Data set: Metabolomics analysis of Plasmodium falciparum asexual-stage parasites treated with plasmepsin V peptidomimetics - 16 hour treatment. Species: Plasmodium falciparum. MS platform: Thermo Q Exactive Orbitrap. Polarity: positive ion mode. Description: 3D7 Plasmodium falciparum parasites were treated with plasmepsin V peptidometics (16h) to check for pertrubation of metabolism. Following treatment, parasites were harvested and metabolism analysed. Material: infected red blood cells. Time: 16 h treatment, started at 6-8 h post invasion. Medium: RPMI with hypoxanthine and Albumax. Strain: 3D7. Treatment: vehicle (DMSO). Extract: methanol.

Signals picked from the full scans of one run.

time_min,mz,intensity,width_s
16.13,886.520,5.8e4,10
16.13,171.005,4.9e4,13
16.15,686.609,6.0e4,21
16.15,340.191,5.5e4,10
16.15,824.532,3.8e4,18
16.15,486.695,3.8e4,11
16.15,860.502,3.7e4,13
16.16,340.179,4.7e4,9
16.16,737.585,4.0e4,6
16.16,724.574,3.8e4,16
16.18,586.652,7.1e4,24
16.21,273.037,1.8e5,14
16.21,612.675,6.9e4,49
16.21,850.546,6.5e4,7
16.21,748.608,4.0e4,16
16.23,788.558,6.2e4,19
16.23,512.720,5.8e4,53
16.23,308.772,3.7e4,23
16.23,430.627,3.4e4,7
16.24,329.004,1.2e5,19
16.24,452.359,4.3e4,7
16.24,912.542,4.2e4,30
16.26,366.958,5.8e4,13
16.26,342.265,4.9e4,4
16.26,950.501,4.0e4,12
16.26,340.717,4.0e4,12
16.26,751.590,3.9e4,14
16.26,291.047,3.9e4,10
16.26,688.603,3.9e4,28
16.26,652.629,3.7e4,11
16.26,390.717,3.6e4,9
16.28,160.181,6.7e4,192
16.28,290.145,5.0e4,10
16.28,498.401,4.5e4,13
16.28,194.032,4.5e4,9
16.29,130.966,4.6e4,7
16.29,239.139,4.0e4,5
16.29,700.615,3.6e4,7
16.29,832.563,3.5e4,16
16.29,540.741,3.4e4,10
16.31,227.137,4.4e4,7
16.31,212.060,4.3e4,8
16.31,588.647,4.2e4,22
16.31,632.649,4.0e4,12
16.31,440.787,3.8e4,33
16.32,712.631,9.7e4,44
16.32,340.203,6.0e4,30
16.32,550.677,5.3e4,33
16.32,650.636,4.8e4,27
16.34,340.315,5.6e4,19
16.34,1014.490,4.0e4,16
16.34,453.428,3.5e4,10
16.36,378.785,6.0e4,49
16.36,450.719,5.2e4,32
16.36,595.687,3.4e4,8
16.37,750.590,6.9e4,24
16.37,288.129,3.6e4,9
16.39,309.058,1.9e5,16
16.39,812.587,8.1e4,44
16.39,640.697,7.4e4,39
16.39,840.607,4.3e4,10
16.39,613.671,3.9e4,6
16.39,888.511,3.9e4,23
16.39,112.087,3.8e4,18
16.39,514.713,3.5e4,32
16.40,576.700,6.9e4,33
16.40,852.541,5.4e4,9
16.40,731.609,3.5e4,12
16.40,663.649,3.4e4,24
16.42,538.743,6.4e4,39
16.45,340.340,4.3e4,18
16.45,795.594,3.5e4,8
16.47,876.569,4.8e4,28
16.47,713.628,4.2e4,16
16.49,476.742,7.6e4,31
16.49,814.584,7.3e4,34
16.49,914.538,5.0e4,14
16.49,826.593,3.5e4,10
16.50,714.626,7.7e4,37
16.50,227.151,5.0e4,63
16.50,645.663,3.5e4,17
16.52,738.655,6.1e4,32
16.52,740.653,5.9e4,7
16.52,316.785,5.7e4,44
16.52,878.563,3.7e4,10
16.54,614.668,5.2e4,33
16.54,340.189,4.8e4,14
16.55,678.655,4.7e4,29
16.57,676.657,7.2e4,42
16.57,150.027,4.7e4,12
16.57,497.337,4.2e4,10
16.57,370.753,4.1e4,30
16.57,778.609,3.7e4,11
16.58,638.699,1.2e5,45
16.58,776.613,6.8e4,19
16.58,478.741,4.0e4,9
16.60,303.047,9.3e4,15
16.60,340.329,6.8e4,5
16.60,340.203,5.0e4,22
16.60,359.014,3.7e4,9
16.60,563.692,3.6e4,13
16.62,838.610,5.8e4,24
16.62,462.349,4.5e4,8
16.65,584.088,1.2e5,15
16.67,605.018,6.8e4,13
16.67,642.973,3.7e4,11
16.67,782.583,3.4e4,4
16.68,177.091,4.4e4,22
16.68,351.250,4.4e4,12
16.68,578.698,4.4e4,11
16.70,251.164,6.8e4,23
16.70,453.409,5.7e4,11
16.70,227.199,4.9e4,31
16.70,405.009,4.6e4,15
16.70,212.116,4.0e4,31
16.70,695.640,3.7e4,5
16.72,414.738,4.9e4,45
16.72,247.140,4.7e4,8
16.72,106.086,3.4e4,8
16.73,177.054,3.4e4,13
16.77,400.243,4.7e4,80
16.77,340.315,4.3e4,13
16.78,614.670,3.8e4,9
16.81,280.187,8.1e4,23
16.83,218.110,5.2e4,68
16.83,373.046,4.9e4,7
16.88,279.686,2.3e5,25
16.88,302.565,5.0e4,18
16.88,265.886,4.1e4,19
16.90,372.544,1.3e5,14
16.90,744.082,8.2e4,16
16.90,340.717,4.0e4,14
16.91,310.242,3.5e4,11
16.93,298.813,4.7e4,22
16.95,298.993,7.6e4,14
16.95,261.037,6.1e4,15
16.96,221.024,2.1e5,16
16.96,484.276,5.3e4,17
16.98,622.724,5.0e4,5
16.98,342.265,4.6e4,15
16.98,414.291,3.3e4,8
17.00,278.063,6.9e4,16
17.00,203.052,5.7e4,14
17.00,145.097,3.9e4,12
17.01,336.949,5.1e4,15
17.01,427.094,4.6e4,11
17.05,430.125,4.5e4,12
17.05,340.179,3.9e4,8
17.06,453.277,6.6e4,142
17.06,340.191,5.7e4,6
17.06,446.758,3.8e4,17
17.08,412.796,4.1e4,7
17.08,450.717,3.4e4,8
17.11,151.032,3.4e4,9
17.13,160.901,1.3e5,38
17.13,332.788,6.5e4,40
17.13,216.867,5.4e4,13
17.16,351.250,5.6e4,13
17.16,360.813,3.4e4,6
17.18,196.878,6.7e4,34
17.18,156.102,3.4e4,20
17.20,194.877,1.1e5,64
17.20,234.833,3.6e4,9
17.21,250.843,8.2e4,37
17.23,97.991,8.9e4,29
17.23,176.894,4.2e4,7
17.26,227.199,5.1e4,15
17.26,286.820,3.7e4,17
17.28,230.853,5.5e4,23
17.28,134.045,3.8e4,6
17.30,177.050,8.3e4,12
17.30,215.006,5.7e4,14
17.33,194.033,4.7e4,16
17.33,340.314,3.9e4,10
17.33,462.193,3.4e4,7
17.35,415.992,8.6e4,12
17.35,825.000,4.4e4,9
17.35,163.075,3.7e4,6
17.35,815.696,3.5e4,16
17.36,378.036,2.6e5,12
17.36,209.069,1.4e5,23
17.36,1070.315,1.4e5,8
17.36,250.188,5.1e4,16
17.36,498.401,5.0e4,6
17.36,221.042,4.8e4,20
17.36,340.327,3.7e4,7
17.36,362.062,3.7e4,9
17.38,484.275,1.3e5,15
17.38,212.116,4.9e4,22
17.38,749.003,4.4e4,6
17.38,199.169,4.4e4,11
17.38,191.139,4.3e4,15
17.38,788.046,3.9e4,12
17.40,727.024,1.5e5,14
17.40,484.115,1.2e5,14
17.40,104.070,6.3e4,147
17.40,908.260,5.6e4,14
17.40,341.083,5.0e4,11
17.40,538.127,3.4e4,5
17.41,349.766,6.5e4,91
